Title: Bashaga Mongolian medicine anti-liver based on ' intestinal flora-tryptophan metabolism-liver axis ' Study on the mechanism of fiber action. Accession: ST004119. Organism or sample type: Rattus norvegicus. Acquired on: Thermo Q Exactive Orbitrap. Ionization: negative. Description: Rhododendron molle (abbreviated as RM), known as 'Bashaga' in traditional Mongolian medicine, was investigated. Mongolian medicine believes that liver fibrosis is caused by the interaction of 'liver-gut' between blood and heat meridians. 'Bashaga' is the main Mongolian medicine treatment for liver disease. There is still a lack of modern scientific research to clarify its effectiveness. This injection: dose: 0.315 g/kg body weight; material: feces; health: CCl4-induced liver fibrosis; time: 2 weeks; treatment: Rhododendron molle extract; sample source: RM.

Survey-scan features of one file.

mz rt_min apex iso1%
496.2661 5.05 2.7e5 -
628.2011 5.05 2.1e5 -
837.3321 5.05 1.9e5 -
720.3560 5.05 1.9e5 -
331.1548 5.05 1.6e5 -
241.1440 5.05 1.5e5 -
611.3442 5.05 1.5e5 28
405.1918 5.05 1.2e5 -
569.2392 5.05 1.1e5 -
235.9255 5.05 1.1e5 -
514.3130 5.05 9.4e4 -
339.2172 5.05 9.2e4 -
401.2327 5.05 8.0e4 -
207.9304 5.05 7.1e4 -
176.8359 5.05 6.9e4 -
188.8604 5.05 6.7e4 -
333.2068 5.05 6.5e4 -
445.2557 5.05 5.6e4 -
493.2783 5.05 3.2e4 -
343.0720 5.09 3.8e5 -
420.2287 5.09 3.7e5 -
479.3376 5.09 2.7e5 37
262.1445 5.09 2.7e5 -
222.8292 5.09 2.1e5 -
224.8262 5.09 2.0e5 -
209.9482 5.09 1.5e5 -
443.2799 5.09 1.4e5 -
498.2496 5.09 1.3e5 -
240.9015 5.09 1.2e5 -
343.1182 5.09 1.1e5 -
255.8218 5.09 1.1e5 -
466.2337 5.09 8.3e4 -
213.8823 5.09 7.9e4 -
219.8447 5.09 6.8e4 -
307.1912 5.09 6.4e4 -
178.8329 5.09 5.9e4 -
661.4885 5.09 5.5e4 -
129.0544 5.09 5.4e4 -
158.9773 5.09 4.8e4 -
499.2707 5.09 4.7e4 -
431.2430 5.13 2.2e5 -
471.2753 5.13 2.2e5 -
307.1184 5.13 1.9e5 -
537.2882 5.13 1.6e5 -
570.3161 5.13 1.6e5 -
472.2788 5.13 1.2e5 -
529.3197 5.13 7.9e4 -
335.1863 5.13 7.1e4 -
495.2782 5.13 6.9e4 -
313.2382 5.16 4.4e5 22
385.2050 5.16 3.2e5 34
807.3216 5.16 2.6e5 47
431.1837 5.16 2.2e5 -
225.0551 5.16 1.9e5 -
779.3241 5.16 1.3e5 -
342.2281 5.16 1.2e5 -
432.2483 5.16 1.1e5 -
523.2341 5.16 9.5e4 -
226.8234 5.16 7.0e4 -
115.9193 5.16 5.3e4 -
449.1846 5.20 2.7e5 -
209.0846 5.20 2.5e5 -
327.1807 5.20 2.4e5 -
543.2631 5.20 1.3e5 -
484.2550 5.20 1.1e5 42
443.2410 5.20 1.1e5 -
227.1283 5.20 9.5e4 -
545.3136 5.20 8.9e4 -
612.3146 5.20 6.5e4 -
569.2777 5.20 6.3e4 -
514.3390 5.20 4.8e4 -
378.2365 5.20 4.8e4 -
556.3524 5.20 4.5e4 -
124.8899 5.23 5.7e5 -
170.8830 5.23 5.4e5 -
186.8966 5.23 4.7e5 -
554.3474 5.23 3.2e5 -
541.3144 5.23 2.7e5 -
145.8609 5.23 2.4e5 -
213.9158 5.23 2.2e5 -
212.8839 5.23 2.2e5 -
103.9188 5.23 2.0e5 -
239.9031 5.23 1.9e5 -
149.9119 5.23 1.9e5 -
201.8012 5.23 1.9e5 -
188.8937 5.23 1.8e5 -
225.9259 5.23 1.8e5 -
376.2141 5.23 1.7e5 -
139.8715 5.23 1.6e5 -
469.2258 5.23 1.5e5 -
159.8775 5.23 1.4e5 -
120.8974 5.23 1.2e5 -
395.1528 5.23 1.2e5 -
166.8907 5.23 1.2e5 -
265.1441 5.23 1.1e5 -
193.8146 5.23 1.1e5 -
303.1087 5.23 1.0e5 -
357.2645 5.23 9.2e4 -
435.2747 5.27 4.7e5 33
591.3179 5.27 3.8e5 41
